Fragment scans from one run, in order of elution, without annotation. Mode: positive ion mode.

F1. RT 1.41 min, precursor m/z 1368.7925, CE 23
mass_to_charge 507.7944; height 999 | mass_to_charge 276.9004; height 881 | mass_to_charge 203.1795; height 867 | mass_to_charge 580.7917; height 809 | mass_to_charge 571.3687; height 740

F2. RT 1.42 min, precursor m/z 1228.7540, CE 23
mass_to_charge 228.9391; height 999 | mass_to_charge 1006.1338; height 933 | mass_to_charge 451.9695; height 913 | mass_to_charge 226.9350; height 908 | mass_to_charge 369.6934; height 888 | mass_to_charge 801.9604; height 887 | mass_to_charge 280.7682; height 878 | mass_to_charge 638.9059; height 876
mass_to_charge 587.0150; height 844 | mass_to_charge 191.0519; height 784

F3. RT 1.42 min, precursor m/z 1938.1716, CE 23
mass_to_charge 1219.9263; height 999 | mass_to_charge 1041.7572; height 992 | mass_to_charge 784.6009; height 923 | mass_to_charge 1397.2407; height 842 | mass_to_charge 371.8388; height 798 | mass_to_charge 1053.5784; height 790 | mass_to_charge 957.0255; height 761 | mass_to_charge 716.8827; height 737

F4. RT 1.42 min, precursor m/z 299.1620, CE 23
mass_to_charge 299.1639; height 999 | mass_to_charge 255.9804; height 535 | mass_to_charge 186.9439; height 524 | mass_to_charge 141.9703; height 514 | mass_to_charge 202.7621; height 499 | mass_to_charge 54.0222; height 470

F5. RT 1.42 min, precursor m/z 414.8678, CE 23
mass_to_charge 126.8895; height 999 | mass_to_charge 392.6852; height 916 | mass_to_charge 101.8819; height 852

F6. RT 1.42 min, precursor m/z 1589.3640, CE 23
mass_to_charge 296.2003; height 999 | mass_to_charge 731.1080; height 924 | mass_to_charge 1172.6401; height 905 | mass_to_charge 863.8185; height 891 | mass_to_charge 1314.1254; height 832 | mass_to_charge 1191.4872; height 829 | mass_to_charge 172.7487; height 755 | mass_to_charge 409.3478; height 744
mass_to_charge 328.1730; height 736

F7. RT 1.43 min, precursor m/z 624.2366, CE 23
mass_to_charge 421.7122; height 999 | mass_to_charge 498.6511; height 961 | mass_to_charge 127.1602; height 958 | mass_to_charge 598.9261; height 844

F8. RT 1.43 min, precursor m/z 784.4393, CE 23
mass_to_charge 432.6937; height 999 | mass_to_charge 550.6075; height 686 | mass_to_charge 490.6525; height 681 | mass_to_charge 434.6906; height 591 | mass_to_charge 548.6107; height 463 | mass_to_charge 430.6972; height 371 | mass_to_charge 374.7347; height 310 | mass_to_charge 608.5653; height 263
mass_to_charge 552.6052; height 256 | mass_to_charge 256.8204; height 228 | mass_to_charge 372.7381; height 210 | mass_to_charge 258.8175; height 192 | mass_to_charge 610.5640; height 187 | mass_to_charge 488.6558; height 166 | mass_to_charge 314.7782; height 159 | mass_to_charge 316.7779; height 107
mass_to_charge 436.6874; height 104 | mass_to_charge 376.7327; height 97 | mass_to_charge 254.8245; height 85 | mass_to_charge 606.5714; height 83 | mass_to_charge 198.8625; height 80 | mass_to_charge 546.6160; height 73

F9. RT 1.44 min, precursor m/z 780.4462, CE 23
mass_to_charge 430.6964; height 999 | mass_to_charge 488.6549; height 676 | mass_to_charge 546.6139; height 593 | mass_to_charge 548.6107; height 567 | mass_to_charge 432.6933; height 542 | mass_to_charge 490.6521; height 435 | mass_to_charge 428.7003; height 344 | mass_to_charge 372.7379; height 286
mass_to_charge 606.5684; height 276 | mass_to_charge 370.7405; height 176 | mass_to_charge 604.5726; height 172 | mass_to_charge 254.8235; height 172 | mass_to_charge 314.7794; height 166 | mass_to_charge 486.6596; height 156 | mass_to_charge 256.8203; height 153 | mass_to_charge 312.7826; height 111
mass_to_charge 544.6176; height 110 | mass_to_charge 664.5291; height 107 | mass_to_charge 196.8655; height 78 | mass_to_charge 198.8627; height 73 | mass_to_charge 374.7351; height 73 | mass_to_charge 316.7757; height 52

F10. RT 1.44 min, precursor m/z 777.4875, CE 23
mass_to_charge 430.6979; height 999 | mass_to_charge 428.7008; height 821 | mass_to_charge 488.6557; height 779 | mass_to_charge 546.6140; height 769 | mass_to_charge 486.6577; height 723 | mass_to_charge 604.5737; height 491 | mass_to_charge 544.6172; height 416 | mass_to_charge 312.7852; height 380
mass_to_charge 254.8248; height 366 | mass_to_charge 563.4993; height 332 | mass_to_charge 82.9449; height 270 | mass_to_charge 260.9012; height 261

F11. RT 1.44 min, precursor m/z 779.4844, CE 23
mass_to_charge 430.6971; height 999 | mass_to_charge 548.6121; height 675 | mass_to_charge 488.6547; height 608 | mass_to_charge 490.6533; height 489 | mass_to_charge 196.8651; height 432 | mass_to_charge 546.6144; height 428 | mass_to_charge 428.6997; height 382 | mass_to_charge 432.6925; height 339
mass_to_charge 256.8214; height 336 | mass_to_charge 82.9450; height 301 | mass_to_charge 314.7794; height 287 | mass_to_charge 372.7385; height 278 | mass_to_charge 374.7372; height 275 | mass_to_charge 606.5724; height 236 | mass_to_charge 662.4227; height 198 | mass_to_charge 421.0904; height 189
mass_to_charge 486.6584; height 184 | mass_to_charge 642.9503; height 165 | mass_to_charge 142.0950; height 152 | mass_to_charge 172.1612; height 145

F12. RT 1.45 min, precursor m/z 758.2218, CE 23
mass_to_charge 299.0617; height 999 | mass_to_charge 429.0884; height 516 | mass_to_charge 503.1080; height 501 | mass_to_charge 359.0284; height 418 | mass_to_charge 355.0696; height 403 | mass_to_charge 415.0366; height 394 | mass_to_charge 281.0503; height 327 | mass_to_charge 239.0954; height 217
mass_to_charge 221.0846; height 158 | mass_to_charge 225.0432; height 122 | mass_to_charge 341.0185; height 107 | mass_to_charge 149.0452; height 72 | mass_to_charge 167.0558; height 66 | mass_to_charge 758.2139; height 51 | mass_to_charge 295.1032; height 44 | mass_to_charge 193.2390; height 44
mass_to_charge 102.0541; height 43 | mass_to_charge 554.2692; height 43 | mass_to_charge 344.9731; height 40

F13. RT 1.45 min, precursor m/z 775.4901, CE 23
mass_to_charge 486.6584; height 999 | mass_to_charge 428.7002; height 919 | mass_to_charge 117.0014; height 505 | mass_to_charge 253.7663; height 478 | mass_to_charge 657.3376; height 469 | mass_to_charge 670.0394; height 457 | mass_to_charge 697.5714; height 445 | mass_to_charge 763.7906; height 432
mass_to_charge 162.8767; height 426 | mass_to_charge 238.2579; height 399 | mass_to_charge 102.1418; height 390

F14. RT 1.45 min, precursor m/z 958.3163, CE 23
mass_to_charge 666.5245; height 999 | mass_to_charge 548.6113; height 763 | mass_to_charge 550.6078; height 598 | mass_to_charge 664.5289; height 590 | mass_to_charge 608.5684; height 443 | mass_to_charge 432.6936; height 431 | mass_to_charge 782.4441; height 404 | mass_to_charge 668.5219; height 379
mass_to_charge 606.5718; height 367 | mass_to_charge 430.6952; height 361 | mass_to_charge 490.6511; height 325 | mass_to_charge 784.4409; height 282 | mass_to_charge 724.4860; height 276 | mass_to_charge 546.6130; height 256 | mass_to_charge 492.6501; height 231 | mass_to_charge 488.6552; height 217
mass_to_charge 434.6924; height 186 | mass_to_charge 552.6041; height 157 | mass_to_charge 726.4803; height 155 | mass_to_charge 780.4469; height 153 | mass_to_charge 256.8220; height 140 | mass_to_charge 372.7396; height 129

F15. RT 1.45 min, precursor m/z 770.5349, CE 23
mass_to_charge 452.7189; height 999 | mass_to_charge 201.0394; height 814 | mass_to_charge 167.8484; height 783 | mass_to_charge 374.8542; height 768 | mass_to_charge 80.9481; height 755 | mass_to_charge 278.8464; height 745 | mass_to_charge 535.8177; height 734 | mass_to_charge 737.4695; height 733
mass_to_charge 606.1371; height 714 | mass_to_charge 440.7227; height 668

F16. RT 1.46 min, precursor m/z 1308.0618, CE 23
mass_to_charge 782.4419; height 999 | mass_to_charge 784.4392; height 702 | mass_to_charge 780.4454; height 631 | mass_to_charge 786.4357; height 152 | mass_to_charge 958.3142; height 145 | mass_to_charge 778.4484; height 144 | mass_to_charge 956.3182; height 105 | mass_to_charge 960.3155; height 72
mass_to_charge 954.3230; height 48

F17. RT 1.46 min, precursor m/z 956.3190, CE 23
mass_to_charge 664.5275; height 999 | mass_to_charge 548.6093; height 835 | mass_to_charge 546.6139; height 591 | mass_to_charge 606.5698; height 506 | mass_to_charge 666.5228; height 457 | mass_to_charge 782.4432; height 416 | mass_to_charge 662.5300; height 389 | mass_to_charge 490.6513; height 343
mass_to_charge 550.6061; height 333 | mass_to_charge 430.6979; height 327 | mass_to_charge 780.4467; height 316 | mass_to_charge 604.5732; height 314 | mass_to_charge 488.6558; height 300 | mass_to_charge 722.4847; height 252 | mass_to_charge 608.5646; height 247 | mass_to_charge 724.4818; height 191
mass_to_charge 432.6941; height 180 | mass_to_charge 256.8208; height 148 | mass_to_charge 138.9064; height 113 | mass_to_charge 198.8622; height 109 | mass_to_charge 372.7377; height 105 | mass_to_charge 254.8250; height 94

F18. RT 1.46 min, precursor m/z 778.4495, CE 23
mass_to_charge 430.6963; height 999 | mass_to_charge 546.6134; height 910 | mass_to_charge 428.6999; height 883 | mass_to_charge 488.6550; height 671 | mass_to_charge 486.6579; height 524 | mass_to_charge 254.8235; height 394 | mass_to_charge 604.5721; height 361 | mass_to_charge 544.6177; height 358
mass_to_charge 370.7412; height 285 | mass_to_charge 372.7381; height 200 | mass_to_charge 312.7827; height 162 | mass_to_charge 196.8654; height 125 | mass_to_charge 256.8216; height 115 | mass_to_charge 602.5753; height 101 | mass_to_charge 662.5312; height 96 | mass_to_charge 314.7802; height 93
mass_to_charge 198.8623; height 64

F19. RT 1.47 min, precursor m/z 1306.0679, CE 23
mass_to_charge 780.4448; height 999 | mass_to_charge 782.4418; height 908 | mass_to_charge 778.4478; height 373 | mass_to_charge 784.4384; height 291 | mass_to_charge 956.3179; height 164 | mass_to_charge 954.3192; height 91 | mass_to_charge 958.3151; height 87 | mass_to_charge 666.5267; height 43
mass_to_charge 776.4523; height 42 | mass_to_charge 786.4365; height 41 | mass_to_charge 1014.2825; height 41

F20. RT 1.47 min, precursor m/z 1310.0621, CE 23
mass_to_charge 784.4387; height 999 | mass_to_charge 782.4417; height 850 | mass_to_charge 786.4360; height 462 | mass_to_charge 780.4441; height 381 | mass_to_charge 960.3108; height 171 | mass_to_charge 958.3146; height 164 | mass_to_charge 956.3197; height 63 | mass_to_charge 962.3114; height 60
mass_to_charge 666.5231; height 60 | mass_to_charge 788.4348; height 60 | mass_to_charge 778.4485; height 44 | mass_to_charge 664.5303; height 40

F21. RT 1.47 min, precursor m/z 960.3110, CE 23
mass_to_charge 666.5253; height 999 | mass_to_charge 550.6084; height 889 | mass_to_charge 548.6104; height 804 | mass_to_charge 668.5215; height 777 | mass_to_charge 552.6042; height 594 | mass_to_charge 608.5660; height 528 | mass_to_charge 432.6935; height 526 | mass_to_charge 434.6915; height 409
mass_to_charge 610.5653; height 358 | mass_to_charge 606.5692; height 336 | mass_to_charge 490.6527; height 316 | mass_to_charge 664.5291; height 313 | mass_to_charge 784.4426; height 299 | mass_to_charge 726.4841; height 278 | mass_to_charge 786.4388; height 277 | mass_to_charge 670.5194; height 258
mass_to_charge 546.6144; height 244 | mass_to_charge 256.8223; height 204 | mass_to_charge 430.6964; height 166 | mass_to_charge 372.7394; height 155 | mass_to_charge 724.4880; height 141 | mass_to_charge 624.8469; height 133

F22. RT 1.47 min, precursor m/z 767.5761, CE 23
mass_to_charge 90.0419; height 999 | mass_to_charge 201.0218; height 878 | mass_to_charge 346.1381; height 835 | mass_to_charge 535.2681; height 803 | mass_to_charge 404.4889; height 778

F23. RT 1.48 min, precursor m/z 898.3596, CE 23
mass_to_charge 548.6103; height 999 | mass_to_charge 546.6134; height 797 | mass_to_charge 430.6971; height 777 | mass_to_charge 606.5699; height 716 | mass_to_charge 432.6947; height 662 | mass_to_charge 664.5269; height 455 | mass_to_charge 490.6522; height 445 | mass_to_charge 782.4420; height 434
mass_to_charge 488.6556; height 410 | mass_to_charge 608.5671; height 383 | mass_to_charge 780.4467; height 364 | mass_to_charge 550.6085; height 338 | mass_to_charge 666.5256; height 289 | mass_to_charge 256.8215; height 234 | mass_to_charge 254.8246; height 234 | mass_to_charge 372.7408; height 187

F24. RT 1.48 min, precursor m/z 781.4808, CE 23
mass_to_charge 430.6960; height 999 | mass_to_charge 432.6933; height 953 | mass_to_charge 548.6102; height 857 | mass_to_charge 490.6515; height 645 | mass_to_charge 488.6571; height 489 | mass_to_charge 372.7389; height 421 | mass_to_charge 606.5708; height 372 | mass_to_charge 256.8215; height 354
mass_to_charge 546.6135; height 339 | mass_to_charge 550.6077; height 333 | mass_to_charge 254.8236; height 274 | mass_to_charge 374.7359; height 264 | mass_to_charge 608.5662; height 242 | mass_to_charge 434.6894; height 234 | mass_to_charge 82.9451; height 213 | mass_to_charge 428.7009; height 181
mass_to_charge 438.4305; height 174 | mass_to_charge 196.8659; height 170 | mass_to_charge 314.7794; height 170

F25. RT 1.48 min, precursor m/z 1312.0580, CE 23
mass_to_charge 784.4389; height 999 | mass_to_charge 786.4358; height 747 | mass_to_charge 782.4412; height 549 | mass_to_charge 788.4326; height 260 | mass_to_charge 780.4432; height 151 | mass_to_charge 960.3101; height 126 | mass_to_charge 962.3118; height 78 | mass_to_charge 958.3172; height 61
mass_to_charge 1020.2697; height 53 | mass_to_charge 778.4480; height 47

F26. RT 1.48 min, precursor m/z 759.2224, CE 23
mass_to_charge 299.0616; height 999 | mass_to_charge 504.1064; height 739 | mass_to_charge 300.0620; height 628 | mass_to_charge 430.0897; height 579 | mass_to_charge 355.0707; height 485 | mass_to_charge 429.0890; height 463 | mass_to_charge 359.0291; height 386 | mass_to_charge 416.0372; height 376
mass_to_charge 503.1078; height 368 | mass_to_charge 281.0521; height 365 | mass_to_charge 356.0716; height 315 | mass_to_charge 415.0373; height 262 | mass_to_charge 360.0302; height 222 | mass_to_charge 282.0515; height 215 | mass_to_charge 239.0954; height 200 | mass_to_charge 167.0555; height 154
mass_to_charge 225.0429; height 150 | mass_to_charge 221.0845; height 148 | mass_to_charge 149.0451; height 119 | mass_to_charge 490.0598; height 118 | mass_to_charge 503.0617; height 113 | mass_to_charge 341.0189; height 111

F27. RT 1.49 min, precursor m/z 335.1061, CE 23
mass_to_charge 335.1058; height 999 | mass_to_charge 233.2172; height 7

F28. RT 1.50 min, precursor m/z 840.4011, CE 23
mass_to_charge 782.4393; height 999 | mass_to_charge 784.4364; height 965 | mass_to_charge 780.4465; height 890 | mass_to_charge 490.6527; height 772 | mass_to_charge 548.6119; height 713 | mass_to_charge 432.6940; height 628 | mass_to_charge 256.8216; height 626 | mass_to_charge 546.6145; height 589
mass_to_charge 488.6545; height 529 | mass_to_charge 430.6977; height 490 | mass_to_charge 196.8653; height 383 | mass_to_charge 608.5676; height 375 | mass_to_charge 664.5284; height 347 | mass_to_charge 778.4535; height 340 | mass_to_charge 550.6076; height 335 | mass_to_charge 254.8244; height 322
mass_to_charge 606.5690; height 320 | mass_to_charge 230.2809; height 275 | mass_to_charge 189.8569; height 270 | mass_to_charge 586.4156; height 268 | mass_to_charge 541.2823; height 260 | mass_to_charge 198.8636; height 232

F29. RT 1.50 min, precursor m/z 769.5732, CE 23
mass_to_charge 245.8166; height 999 | mass_to_charge 151.0302; height 988 | mass_to_charge 557.5465; height 963 | mass_to_charge 467.9921; height 947 | mass_to_charge 111.0195; height 938 | mass_to_charge 605.5269; height 909 | mass_to_charge 140.0569; height 896 | mass_to_charge 221.8453; height 892

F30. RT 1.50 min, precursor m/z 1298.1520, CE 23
mass_to_charge 782.4420; height 999 | mass_to_charge 780.4443; height 789 | mass_to_charge 784.4396; height 639 | mass_to_charge 778.4465; height 258 | mass_to_charge 958.3185; height 224 | mass_to_charge 786.4364; height 170 | mass_to_charge 956.3164; height 155 | mass_to_charge 776.4501; height 147
mass_to_charge 1016.2723; height 123 | mass_to_charge 954.3167; height 104 | mass_to_charge 960.3195; height 99 | mass_to_charge 1014.2794; height 92 | mass_to_charge 1018.2700; height 73 | mass_to_charge 470.0753; height 67 | mass_to_charge 528.5313; height 62 | mass_to_charge 331.3215; height 60
mass_to_charge 193.0264; height 57 | mass_to_charge 381.3867; height 57 | mass_to_charge 503.5006; height 56

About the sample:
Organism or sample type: Homo sapiens
Instrument: Thermo Orbitrap Exploris 240
Sample: treatment: HCMV infection (TB40/E-GFP); time: 72 hours post infection; strain: HFF-hTERT fibroblasts; material: cultured fibroblast cells; chromatography: Reversed phase; Phenomenex Kinetex C18 (100 x 2.1mm,2.6um)
Data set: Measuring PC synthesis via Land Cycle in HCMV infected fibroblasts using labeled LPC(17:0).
